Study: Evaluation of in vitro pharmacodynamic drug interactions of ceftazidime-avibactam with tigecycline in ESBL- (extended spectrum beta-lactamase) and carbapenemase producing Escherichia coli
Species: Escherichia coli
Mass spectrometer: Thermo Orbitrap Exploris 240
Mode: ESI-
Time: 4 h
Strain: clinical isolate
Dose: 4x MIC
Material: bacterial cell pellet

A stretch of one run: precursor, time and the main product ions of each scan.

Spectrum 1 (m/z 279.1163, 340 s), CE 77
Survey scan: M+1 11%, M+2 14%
| m/z | rel. int. |
|---|---|
| 59.014 | 160 |
| 69.421 | 82 |
| 70.842 | 77 |
| 78.863 | 78 |
| 109.602 | 94 |
| 133.730 | 86 |
| 137.105 | 999 |
| 192.609 | 87 |
| 201.347 | 87 |
| 222.819 | 81 |

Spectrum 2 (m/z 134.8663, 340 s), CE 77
| m/z | rel. int. |
|---|---|
| 108.926 | 30 |
| 124.117 | 21 |
| 134.866 | 999 |

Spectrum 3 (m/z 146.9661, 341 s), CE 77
| m/z | rel. int. |
|---|---|
| 61.988 | 999 |

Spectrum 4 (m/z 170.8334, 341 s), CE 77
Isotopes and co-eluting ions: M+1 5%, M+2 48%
| m/z | rel. int. |
|---|---|
| 57.065 | 58 |
| 62.127 | 55 |
| 83.373 | 56 |
| 83.835 | 63 |
| 170.833 | 999 |

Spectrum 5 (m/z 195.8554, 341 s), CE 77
| m/z | rel. int. |
|---|---|
| 45.994 | 49 |
| 61.988 | 999 |

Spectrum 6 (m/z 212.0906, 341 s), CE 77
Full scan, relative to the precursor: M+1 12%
| m/z | rel. int. |
|---|---|
| 49.822 | 78 |
| 50.761 | 85 |
| 54.390 | 99 |
| 94.642 | 80 |
| 119.611 | 85 |
| 123.701 | 82 |
| 130.088 | 999 |
| 148.183 | 78 |

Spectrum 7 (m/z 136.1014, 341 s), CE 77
| m/z | rel. int. |
|---|---|
| 47.975 | 23 |
| 55.299 | 21 |
| 61.537 | 26 |
| 99.197 | 24 |
| 136.101 | 999 |

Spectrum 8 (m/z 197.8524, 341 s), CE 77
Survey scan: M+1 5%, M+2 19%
| m/z | rel. int. |
|---|---|
| 61.988 | 999 |

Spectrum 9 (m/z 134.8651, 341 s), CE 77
| m/z | rel. int. |
|---|---|
| 53.202 | 22 |
| 82.125 | 20 |
| 82.529 | 23 |
| 123.640 | 22 |
| 134.866 | 999 |

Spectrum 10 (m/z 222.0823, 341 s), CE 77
| m/z | rel. int. |
|---|---|
| 61.988 | 999 |
| 112.148 | 60 |
| 123.902 | 257 |

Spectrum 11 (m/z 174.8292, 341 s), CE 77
| m/z | rel. int. |
|---|---|
| 112.664 | 187 |
| 119.710 | 158 |
| 125.011 | 172 |
| 151.492 | 166 |
| 174.829 | 999 |

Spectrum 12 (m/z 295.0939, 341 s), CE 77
| m/z | rel. int. |
|---|---|
| 59.014 | 140 |
| 78.012 | 137 |
| 108.051 | 123 |
| 137.105 | 999 |
| 172.147 | 124 |
| 234.994 | 146 |
| 295.094 | 174 |

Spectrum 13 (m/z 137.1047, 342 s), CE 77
| m/z | rel. int. |
|---|---|
| 88.080 | 5 |
| 137.105 | 999 |

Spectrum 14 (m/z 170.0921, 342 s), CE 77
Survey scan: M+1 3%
| m/z | rel. int. |
|---|---|
| 72.009 | 397 |
| 97.076 | 116 |
| 109.076 | 143 |
| 153.066 | 999 |
| 170.092 | 604 |

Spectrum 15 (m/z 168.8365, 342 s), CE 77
| m/z | rel. int. |
|---|---|
| 66.968 | 91 |
| 85.976 | 83 |
| 131.905 | 92 |
| 168.837 | 999 |

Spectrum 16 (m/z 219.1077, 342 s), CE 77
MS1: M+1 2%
| m/z | rel. int. |
|---|---|
| 59.014 | 57 |
| 137.105 | 999 |

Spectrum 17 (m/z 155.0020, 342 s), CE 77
| m/z | rel. int. |
|---|---|
| 43.960 | 851 |
| 46.288 | 709 |
| 47.283 | 736 |
| 54.233 | 879 |
| 81.836 | 799 |
| 85.490 | 821 |
| 90.078 | 999 |
| 128.219 | 866 |
| 146.366 | 775 |

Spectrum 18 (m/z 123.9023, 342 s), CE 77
| m/z | rel. int. |
|---|---|
| 42.284 | 73 |
| 54.569 | 68 |
| 62.480 | 63 |
| 64.615 | 71 |
| 69.150 | 66 |
| 123.902 | 999 |

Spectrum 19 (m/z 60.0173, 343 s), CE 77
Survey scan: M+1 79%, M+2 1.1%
| m/z | rel. int. |
|---|---|
| 60.017 | 999 |

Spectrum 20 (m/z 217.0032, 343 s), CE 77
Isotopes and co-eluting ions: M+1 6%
| m/z | rel. int. |
|---|---|
| 59.014 | 999 |
| 174.993 | 382 |
| 217.004 | 107 |

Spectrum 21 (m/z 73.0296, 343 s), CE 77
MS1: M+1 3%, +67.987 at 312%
| m/z | rel. int. |
|---|---|
| 41.908 | 38 |
| 73.030 | 999 |

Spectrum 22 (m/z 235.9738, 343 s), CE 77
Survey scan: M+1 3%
| m/z | rel. int. |
|---|---|
| 55.926 | 76 |
| 59.014 | 999 |
| 71.965 | 74 |
| 177.092 | 84 |
| 192.117 | 80 |

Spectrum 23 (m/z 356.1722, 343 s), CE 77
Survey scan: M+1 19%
| m/z | rel. int. |
|---|---|
| 69.487 | 952 |
| 104.502 | 835 |
| 119.793 | 939 |
| 139.539 | 988 |
| 171.697 | 774 |
| 206.204 | 903 |
| 220.062 | 999 |

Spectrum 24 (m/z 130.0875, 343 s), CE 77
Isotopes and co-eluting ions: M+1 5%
| m/z | rel. int. |
|---|---|
| 130.061 | 9 |
| 130.088 | 999 |

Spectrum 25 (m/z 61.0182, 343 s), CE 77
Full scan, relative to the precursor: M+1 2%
| m/z | rel. int. |
|---|---|
| 61.018 | 999 |

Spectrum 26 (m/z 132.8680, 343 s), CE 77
| m/z | rel. int. |
|---|---|
| 111.626 | 22 |
| 132.868 | 999 |

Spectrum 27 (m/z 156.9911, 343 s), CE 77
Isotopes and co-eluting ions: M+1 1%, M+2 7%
| m/z | rel. int. |
|---|---|
| 48.160 | 68 |
| 59.014 | 999 |
| 85.311 | 61 |
| 88.770 | 67 |
| 117.363 | 72 |

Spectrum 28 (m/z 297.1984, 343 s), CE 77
| m/z | rel. int. |
|---|---|
| 104.930 | 86 |
| 137.105 | 999 |
| 186.863 | 86 |
| 236.991 | 106 |

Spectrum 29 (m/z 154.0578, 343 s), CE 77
| m/z | rel. int. |
|---|---|
| 48.000 | 999 |
| 48.803 | 84 |
| 49.333 | 97 |
| 50.384 | 92 |
| 125.730 | 96 |

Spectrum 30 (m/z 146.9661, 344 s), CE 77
| m/z | rel. int. |
|---|---|
| 61.988 | 999 |
